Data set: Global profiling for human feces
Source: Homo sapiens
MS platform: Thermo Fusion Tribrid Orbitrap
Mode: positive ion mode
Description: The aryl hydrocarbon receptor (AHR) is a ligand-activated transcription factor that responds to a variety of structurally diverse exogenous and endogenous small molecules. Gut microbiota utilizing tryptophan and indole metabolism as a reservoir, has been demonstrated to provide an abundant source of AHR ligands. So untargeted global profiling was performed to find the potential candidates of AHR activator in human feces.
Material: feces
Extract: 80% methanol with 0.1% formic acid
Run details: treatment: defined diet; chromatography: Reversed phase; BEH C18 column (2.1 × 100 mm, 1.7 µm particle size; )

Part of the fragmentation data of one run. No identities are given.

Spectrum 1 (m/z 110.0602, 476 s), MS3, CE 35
m/z	abundance
110.0598	999
56.5579	259
81.1790	239

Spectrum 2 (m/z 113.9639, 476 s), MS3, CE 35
m/z	abundance
72.9372	999
72.9698	156
68.1068	146
87.9355	141

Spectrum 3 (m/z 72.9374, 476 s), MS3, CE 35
m/z	abundance
72.9374	999
55.9348	555

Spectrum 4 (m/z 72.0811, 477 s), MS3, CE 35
m/z	abundance
72.0810	999
57.0576	286
55.0548	258
70.0654	181
56.0497	164
50.8610	90

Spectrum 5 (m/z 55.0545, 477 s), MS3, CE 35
m/z	abundance
52.2664	999
52.7532	629
52.4386	580

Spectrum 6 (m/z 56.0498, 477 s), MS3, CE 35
m/z	abundance
56.0497	999
53.3580	895
53.1985	747
50.4119	726
50.7169	680

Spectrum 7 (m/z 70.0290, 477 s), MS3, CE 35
m/z	abundance
60.8322	999
57.8485	864
53.2817	851
70.0290	835
53.1228	819
67.7692	797
59.8041	774
65.1672	749
56.9640	744
66.5351	698
53.9938	676
51.9591	670
50.1989	661
58.3285	661
50.0799	639

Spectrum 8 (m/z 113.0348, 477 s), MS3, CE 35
m/z	abundance
52.6307	999
85.2098	918
59.0065	855

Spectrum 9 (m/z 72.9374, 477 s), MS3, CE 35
m/z	abundance
72.9375	999
51.2874	537
50.6994	435
66.1040	434
63.8583	424
61.8340	404
61.5586	400
62.1699	391

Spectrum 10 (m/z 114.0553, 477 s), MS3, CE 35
m/z	abundance
92.7153	999
84.5086	912

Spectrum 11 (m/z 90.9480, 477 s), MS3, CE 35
m/z	abundance
78.6959	999
62.8643	819

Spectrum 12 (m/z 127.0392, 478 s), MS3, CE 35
m/z	abundance
127.0387	999
53.0391	106
115.1463	74
109.0285	62
55.0185	53
73.3785	53
